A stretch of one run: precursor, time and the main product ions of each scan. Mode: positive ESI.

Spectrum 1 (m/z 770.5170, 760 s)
above 50% of base peak at m/z 770.511.
10-50% at m/z 233.175, 239.094, 283.179, 324.847, 378.987, 429.278, 550.340, 561.505, 566.968, 593.334, 596.148, 606.424, 623.299, 641.237, 645.337, 656.482, 665.339, 672.516, 686.952, 711.549, 735.531, 736.476, 738.769, 743.441, 761.002.

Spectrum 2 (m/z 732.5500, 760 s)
above 50% of base peak at m/z 552.502, 570.512.
10-50% at m/z 262.249, 552.479, 553.498, 553.517, 570.538, 571.504, 571.521.
below 10% at m/z 81.027, 137.058, 157.111, 161.141, 173.124, 192.999, 263.248, 280.266, 298.293, 315.271, 447.692, 517.488, 531.250, 534.493, 554.514, 588.468, 608.980, 637.387, 648.052.

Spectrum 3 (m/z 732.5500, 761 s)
above 50% of base peak at m/z 552.498, 570.512.
10-50% at m/z 215.159, 553.493, 571.513.
below 10% at m/z 165.103, 175.138, 194.117, 245.226, 272.134, 272.259, 273.189, 280.280, 282.270, 292.172, 298.276, 315.275, 373.210, 380.237, 487.322, 516.479, 535.493, 538.675, 553.538, 581.417, 591.486, 615.212, 671.920.

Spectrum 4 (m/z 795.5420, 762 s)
above 50% of base peak at m/z 795.545.
10-50% at m/z 409.365, 419.690, 491.072, 602.398, 710.558.
below 10% at m/z 139.913, 345.240, 457.326, 485.232, 502.349, 534.817, 561.885, 593.146, 619.112, 621.301, 632.638, 650.755, 671.057, 680.173, 705.062, 709.446, 727.569, 763.489, 772.885.

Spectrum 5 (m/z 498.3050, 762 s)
above 50% of base peak at m/z 221.186, 268.165, 371.138, 394.236, 457.347, 458.208, 498.299.
10-50% at m/z 66.006, 89.056, 120.057, 209.165, 226.950, 227.128, 325.188, 400.208, 416.292, 426.659, 450.425, 457.302, 458.354, 462.082.

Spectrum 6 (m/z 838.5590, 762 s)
above 50% of base peak at m/z 838.562.
below 10% at m/z 141.164, 237.153, 357.257, 389.253, 403.256, 468.198, 552.376, 583.301, 645.918, 650.757, 657.926, 661.771, 673.569, 695.443, 700.505, 703.328, 709.335, 710.382, 797.364, 800.968, 804.916, 821.609, 823.058, 828.402.

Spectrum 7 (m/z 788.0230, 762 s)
above 50% of base peak at m/z 788.018.
10-50% at m/z 281.178.
below 10% at m/z 59.050, 106.966, 108.084, 115.075, 175.108, 419.824, 429.222, 522.017, 566.693, 589.364, 603.516, 616.058, 628.484, 641.359, 660.701, 690.390, 727.521, 747.479, 767.826, 785.398.

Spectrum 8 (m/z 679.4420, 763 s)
above 50% of base peak at m/z 87.047, 345.227.
10-50% at m/z 135.060, 219.127, 227.127, 331.122, 347.245, 367.310, 479.510, 483.970, 491.387, 508.427, 516.411, 545.787, 548.005, 603.190, 611.401, 649.309, 657.877, 662.365, 664.750.

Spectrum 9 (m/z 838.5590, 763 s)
above 50% of base peak at m/z 838.551.
10-50% at m/z 227.210, 677.169.
below 10% at m/z 210.119, 227.192, 264.050, 281.241, 283.048, 299.162, 341.179, 355.082, 419.015, 422.040, 454.244, 545.755, 545.804, 591.979, 597.149, 615.584, 772.000, 804.403, 821.532, 831.091.

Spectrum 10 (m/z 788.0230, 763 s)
above 50% of base peak at m/z 788.032.
below 10% at m/z 60.053, 155.101, 175.102, 248.126, 290.166, 327.982, 343.128, 414.850, 416.361, 444.315, 530.190, 546.384, 548.169, 600.358, 616.323, 616.915, 637.321, 681.859, 703.307, 717.252, 727.977, 728.678, 735.537, 752.622, 753.498, 758.980, 766.825.

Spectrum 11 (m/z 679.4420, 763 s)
above 50% of base peak at m/z 261.108, 619.494, 643.552, 658.389.
10-50% at m/z 133.082, 175.137, 229.211, 273.191, 292.234, 329.933, 405.304, 424.714, 441.214, 537.494, 545.882, 555.212, 579.388, 593.313, 597.916, 598.412, 599.192, 624.381, 634.839, 640.963, 641.516, 643.347.

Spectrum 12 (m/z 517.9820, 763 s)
above 50% of base peak at m/z 230.120, 265.146, 362.199, 398.329, 437.188.
10-50% at m/z 185.087, 191.028, 264.134, 293.211, 302.811, 341.867, 366.182, 397.277, 405.212, 475.334, 476.425, 477.330, 481.371, 508.604.

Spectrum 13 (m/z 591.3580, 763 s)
above 50% of base peak at m/z 196.097, 390.248, 533.022, 574.467.
10-50% at m/z 143.843, 198.084, 210.105, 243.152, 263.092, 301.129, 308.319, 321.119, 326.685, 331.131, 375.302, 390.263, 427.997, 438.239, 449.965, 528.474, 546.430, 553.422.

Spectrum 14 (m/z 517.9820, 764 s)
above 50% of base peak at m/z 220.928, 309.136, 329.034, 344.315, 365.164, 399.228, 436.135, 459.264, 475.323, 509.244.
10-50% at m/z 117.069, 195.065, 206.996, 213.086, 228.142, 232.061, 243.141, 382.968, 391.259, 403.342, 418.253, 437.160, 442.142, 456.069, 477.341, 478.310.

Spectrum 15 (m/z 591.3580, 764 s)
above 50% of base peak at m/z 98.073, 117.089, 121.099, 175.156, 350.003, 391.035, 393.753, 423.917, 428.918, 542.680, 552.115, 553.333, 556.432, 575.532.
10-50% at m/z 123.118, 165.085, 168.979, 190.055, 332.762, 357.218, 510.949.

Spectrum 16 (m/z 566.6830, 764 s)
above 50% of base peak at m/z 237.010, 312.338, 460.958.
10-50% at m/z 111.046, 145.066, 161.080, 188.103, 201.145, 212.994, 245.116, 339.175, 366.976, 391.039, 395.912, 443.806, 452.774, 485.319, 493.143, 526.394, 530.399.

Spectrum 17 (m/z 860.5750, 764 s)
above 50% of base peak at m/z 860.567.
below 10% at m/z 69.046, 71.081, 163.000, 177.117, 243.118, 407.309, 409.003, 468.034, 512.921, 513.856, 514.319, 621.014, 629.594, 640.856, 659.360, 718.775, 756.606, 761.391, 774.995, 795.032, 803.489, 826.499.

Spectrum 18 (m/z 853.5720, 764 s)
above 50% of base peak at m/z 853.568.
10-50% at m/z 443.854, 574.435.
below 10% at m/z 165.090, 165.924, 273.185, 301.995, 327.257, 360.938, 389.802, 410.174, 504.205, 509.089, 548.656, 581.961, 627.312, 644.204, 667.946, 682.846, 686.444, 721.333, 728.309, 739.322, 745.425, 750.427, 801.425, 815.651.

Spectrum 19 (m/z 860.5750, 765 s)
above 50% of base peak at m/z 860.579.
below 10% at m/z 550.356, 590.436, 746.355, 763.575, 778.829, 784.447, 796.616, 800.989, 813.648, 817.523, 818.522, 830.506, 831.578, 854.845, 858.511.

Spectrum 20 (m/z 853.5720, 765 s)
above 50% of base peak at m/z 853.573.
10-50% at m/z 812.962.
below 10% at m/z 191.032, 201.111, 206.173, 330.014, 431.069, 444.141, 448.294, 449.818, 471.990, 473.305, 529.256, 547.069, 557.316, 687.606, 724.777, 770.989, 772.263, 772.950, 781.423, 795.417, 795.937, 805.312, 807.267, 819.516, 837.874, 849.572.

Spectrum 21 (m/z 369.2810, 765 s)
above 50% of base peak at m/z 119.059, 369.284.
10-50% at m/z 69.070, 80.949, 81.076, 87.029, 91.023, 97.099, 98.103, 99.118, 109.024, 109.106, 111.117, 141.114, 149.058, 156.015, 159.118, 167.081, 173.107, 194.205, 207.122, 221.223, 259.211, 264.130, 266.993, 281.132, 283.058, 285.117.

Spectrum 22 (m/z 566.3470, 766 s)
above 50% of base peak at m/z 201.137, 226.945, 363.273, 368.928, 396.384, 443.802, 450.461, 518.333, 553.629.
10-50% at m/z 110.070, 123.007, 153.070, 277.149, 322.202, 323.115, 415.270, 423.275, 434.495, 438.440, 442.783, 449.307, 471.367.

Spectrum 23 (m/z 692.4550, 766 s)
above 50% of base peak at m/z 692.464.
below 10% at m/z 100.109, 115.075, 125.007, 129.068, 255.229, 280.257, 301.068, 301.082, 302.093, 345.225, 413.265, 419.282, 483.975, 535.187, 549.481, 551.472, 551.501, 552.502, 552.520, 565.335, 584.387, 609.939, 635.439, 656.386, 674.142, 676.265, 677.469.

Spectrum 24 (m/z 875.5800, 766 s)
above 50% of base peak at m/z 875.589.
10-50% at m/z 808.568.
below 10% at m/z 222.084, 254.189, 299.143, 353.230, 380.245, 395.003, 417.287, 489.351, 492.236, 575.026, 579.337, 600.896, 669.750, 681.208, 703.715, 728.626, 735.654, 735.693, 761.490, 776.528, 783.894, 790.409, 831.589, 872.276.

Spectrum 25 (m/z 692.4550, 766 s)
above 50% of base peak at m/z 301.074, 302.079, 413.274, 451.378, 545.216, 551.509, 656.428, 663.963, 682.721.
10-50% at m/z 99.100, 100.080, 146.111, 281.157, 281.273, 303.061, 313.267, 413.261, 418.889, 425.208, 444.228, 495.053, 531.410, 551.535, 552.518, 647.005, 647.446, 662.978, 675.216.

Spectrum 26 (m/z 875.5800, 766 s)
above 50% of base peak at m/z 875.584.
below 10% at m/z 117.097, 216.144, 321.169, 435.310, 457.258, 518.668, 581.772, 593.452, 616.404, 660.673, 703.781, 706.421, 707.453, 727.926, 776.968, 790.936, 795.545, 795.756, 813.522, 817.362, 818.605, 834.920, 866.539.

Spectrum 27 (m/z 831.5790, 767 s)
above 50% of base peak at m/z 355.070.
10-50% at m/z 281.042, 341.022, 355.081, 356.088, 413.277, 429.092, 429.105, 441.294, 503.109, 503.134, 750.979.
below 10% at m/z 117.096, 167.941, 175.129, 221.073, 221.081, 221.092, 281.054, 297.098, 321.248, 441.313, 469.364, 504.106, 563.079, 641.422, 691.464, 721.947.

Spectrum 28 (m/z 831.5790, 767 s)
above 50% of base peak at m/z 221.087, 355.078, 831.579.
10-50% at m/z 140.068, 207.040, 221.077, 281.044, 281.054, 355.058, 356.072, 369.122, 413.247, 413.272, 433.014, 441.306, 489.070, 503.121, 504.109, 597.193.
below 10% at m/z 79.999, 85.104, 157.110, 159.134, 279.816, 415.043, 566.571, 577.142, 785.675.

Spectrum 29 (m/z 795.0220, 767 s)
above 50% of base peak at m/z 131.069, 292.207, 307.370, 403.306, 405.281, 558.089, 568.381, 583.546, 655.400, 732.348, 753.015.
10-50% at m/z 223.118, 344.054, 393.306, 414.941, 690.418, 711.454, 733.028, 737.444, 766.018, 772.969, 778.544, 779.026.

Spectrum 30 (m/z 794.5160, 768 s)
above 50% of base peak at m/z 245.165, 662.449, 732.657, 736.998, 757.472.
10-50% at m/z 129.097, 307.167, 334.708, 391.774, 396.938, 414.279, 447.737, 498.226, 566.817, 652.545, 654.916, 676.890, 703.466, 708.457, 734.486, 737.639, 765.498, 766.516, 772.796, 773.008, 786.035.

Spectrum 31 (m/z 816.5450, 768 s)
above 50% of base peak at m/z 816.547.
below 10% at m/z 103.081, 316.111, 343.008, 355.077, 386.164, 413.260, 434.651, 434.747, 507.005, 515.185, 594.373, 611.601, 630.706, 715.418, 730.967, 744.296, 746.463, 765.307, 774.497, 775.002, 775.423, 808.315.

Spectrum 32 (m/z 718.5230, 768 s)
above 50% of base peak at m/z 577.515.
10-50% at m/z 578.527, 684.491.
below 10% at m/z 95.086, 177.114, 197.116, 223.166, 233.180, 265.245, 273.193, 299.156, 343.228, 358.273, 463.225, 474.238, 521.335, 573.280, 575.114, 575.347, 576.654, 583.881, 607.246, 658.430, 660.396, 678.060, 686.447, 699.093, 718.533.

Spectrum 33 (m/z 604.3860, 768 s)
above 50% of base peak at m/z 210.159, 228.117, 233.176, 248.130, 337.212, 475.336, 521.831, 550.436.
10-50% at m/z 115.070, 121.061, 179.066, 223.194, 256.819, 275.268, 278.226, 292.278, 317.192, 346.196, 388.245, 447.294, 491.149, 558.429, 587.356, 587.890, 589.016.

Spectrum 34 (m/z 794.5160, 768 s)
above 50% of base peak at m/z 423.214, 492.186, 593.403, 619.824, 676.373, 686.443.
10-50% at m/z 129.107, 211.166, 382.208, 387.365, 451.990, 515.008, 520.968, 565.939, 571.982, 612.410, 633.198, 665.387, 665.610, 677.415, 709.945, 736.978, 751.553, 753.960, 761.478, 768.469, 772.872, 777.960.

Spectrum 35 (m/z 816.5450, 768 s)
above 50% of base peak at m/z 816.547.
below 10% at m/z 137.106, 213.105, 228.203, 265.171, 281.054, 443.245, 454.766, 492.129, 502.985, 511.603, 513.844, 514.578, 526.263, 529.550, 588.303, 605.526, 605.943, 643.416, 656.030, 666.450, 670.239, 673.371, 686.446, 784.550, 788.950.

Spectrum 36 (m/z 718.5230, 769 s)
above 50% of base peak at m/z 577.517.
10-50% at m/z 87.051, 577.545, 578.525, 686.448, 718.521.
below 10% at m/z 89.059, 97.105, 107.969, 167.055, 215.174, 221.047, 224.796, 265.250, 303.176, 389.213, 415.257, 420.191, 425.113, 486.301, 548.002, 559.615, 571.365, 576.482, 577.482, 669.146, 684.730, 691.384.

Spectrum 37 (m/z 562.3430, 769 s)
above 50% of base peak at m/z 121.108, 319.972, 503.252.
10-50% at m/z 101.064, 115.075, 135.121, 219.103, 273.150, 283.119, 297.162, 297.207, 297.280, 320.183, 327.237, 351.977, 369.331, 374.310, 395.189, 397.178, 417.308, 439.298, 439.786, 545.030.

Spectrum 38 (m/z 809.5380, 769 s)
above 50% of base peak at m/z 809.536.
below 10% at m/z 231.030, 233.181, 267.156, 383.261, 411.148, 429.269, 446.117, 453.293, 484.244, 484.348, 545.972, 579.115, 605.567, 625.502, 675.275, 710.973, 728.925, 742.440, 759.508, 775.549, 781.095, 788.049, 794.524, 800.907.

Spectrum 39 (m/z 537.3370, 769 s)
above 50% of base peak at m/z 495.325, 497.291.
10-50% at m/z 89.060, 117.956, 152.109, 198.851, 212.056, 221.192, 234.977, 251.091, 256.819, 282.273, 298.957, 413.325, 414.800, 499.335, 502.442, 519.333, 519.495.

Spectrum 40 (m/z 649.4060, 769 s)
above 50% of base peak at m/z 161.117, 199.135, 255.239, 258.154, 281.841, 353.229, 424.221, 428.219, 453.139, 472.965, 481.193, 481.207, 521.673, 590.395, 606.988, 614.493, 621.436.
10-50% at m/z 327.202, 427.499, 562.373, 586.476, 608.229.

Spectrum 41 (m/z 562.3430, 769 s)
above 50% of base peak at m/z 59.048, 83.054, 93.072, 225.112, 274.128, 276.093, 319.114, 322.228, 412.371, 439.804, 448.214, 490.830, 560.349.
10-50% at m/z 225.009, 265.107, 290.161, 430.242, 431.270, 439.818, 445.268, 499.339, 499.390, 517.008, 521.267, 526.383, 532.314.

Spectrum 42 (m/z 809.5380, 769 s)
above 50% of base peak at m/z 809.537.
below 10% at m/z 107.086, 135.069, 227.132, 270.080, 272.136, 281.061, 328.048, 341.342, 371.252, 456.244, 485.192, 559.285, 579.352, 605.542, 624.530, 632.676, 679.108, 687.552, 710.412, 725.551, 727.444, 732.070, 773.511, 780.493, 791.595, 794.296, 796.511.

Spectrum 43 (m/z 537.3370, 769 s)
above 50% of base peak at m/z 413.321, 496.338, 496.370, 497.280, 501.396.
10-50% at m/z 137.061, 156.136, 161.126, 187.170, 204.082, 209.079, 210.141, 245.188, 251.096, 299.312, 350.217, 357.261, 407.287, 431.261, 436.316, 442.220, 450.074, 467.281, 490.249, 496.320, 497.341, 501.421, 531.030.

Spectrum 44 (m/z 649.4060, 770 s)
above 50% of base peak at m/z 649.415.
10-50% at m/z 384.285, 400.298, 540.309, 567.972, 620.432, 621.403.
below 10% at m/z 80.059, 87.047, 117.088, 177.108, 221.172, 310.130, 349.200, 445.233, 538.884, 588.312, 590.430, 605.442, 607.441, 611.427, 615.467.

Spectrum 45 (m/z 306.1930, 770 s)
above 50% of base peak at m/z 159.013, 249.157, 277.095, 291.104.
10-50% at m/z 127.109, 133.053, 138.098, 173.099, 181.104, 184.120, 210.122, 260.088, 264.160.

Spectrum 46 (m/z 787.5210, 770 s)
above 50% of base peak at m/z 482.885, 642.421, 642.942.
10-50% at m/z 186.108, 307.184, 307.258, 313.277, 315.115, 394.364, 407.211, 432.199, 473.837, 503.402, 560.255, 560.406, 597.417, 598.593, 620.913, 641.937, 642.409, 664.935, 673.224, 684.374, 689.513, 740.279, 741.416, 770.578, 779.438.

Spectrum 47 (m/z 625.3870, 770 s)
above 50% of base peak at m/z 131.076, 351.252, 533.410, 592.807.
10-50% at m/z 244.977, 267.118, 270.129, 288.786, 387.013, 423.220, 481.229, 496.300, 570.327, 607.057, 607.249, 608.468.

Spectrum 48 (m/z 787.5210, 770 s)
above 50% of base peak at m/z 787.524.
below 10% at m/z 117.100, 184.076, 312.315, 353.287, 423.222, 591.716, 602.708, 615.416, 616.338, 620.899, 642.439, 664.440, 675.923, 699.490, 709.124, 716.904, 769.580, 770.589.

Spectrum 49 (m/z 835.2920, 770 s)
above 50% of base peak at m/z 283.054, 357.068, 650.113.
10-50% at m/z 59.055, 133.090, 136.088, 175.128, 209.126, 222.079, 224.072, 282.068, 297.119, 305.197, 342.025, 355.064, 356.071, 358.067, 498.764, 506.093, 506.868, 526.392, 548.638, 617.408, 660.432, 750.469, 774.198, 785.215, 792.045.

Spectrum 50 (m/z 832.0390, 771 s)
above 50% of base peak at m/z 355.076.
10-50% at m/z 221.086, 281.057, 356.075, 664.956.
below 10% at m/z 221.095, 222.088, 281.044, 324.835, 341.017, 356.044, 369.117, 416.049, 429.077, 486.338, 503.096, 503.111, 504.110, 510.488, 577.142, 633.414, 640.012, 689.928, 711.297, 747.448, 754.499, 815.591, 816.216.

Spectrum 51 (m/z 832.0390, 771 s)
above 50% of base peak at m/z 355.066.
10-50% at m/z 221.088, 281.050, 316.168, 355.084, 356.067, 503.109, 503.125, 620.938.
below 10% at m/z 59.057, 147.069, 222.092, 269.187, 281.069, 282.052, 296.104, 341.029, 369.141, 451.859, 504.123, 594.354, 657.410, 658.984, 660.714, 702.462, 722.117, 725.538, 819.318.

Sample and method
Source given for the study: cover crops
Preparation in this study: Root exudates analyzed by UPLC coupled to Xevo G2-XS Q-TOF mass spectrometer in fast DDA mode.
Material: root exudate
Project: CoverCrop RootExudates LCMS/MS DDA
MassIVE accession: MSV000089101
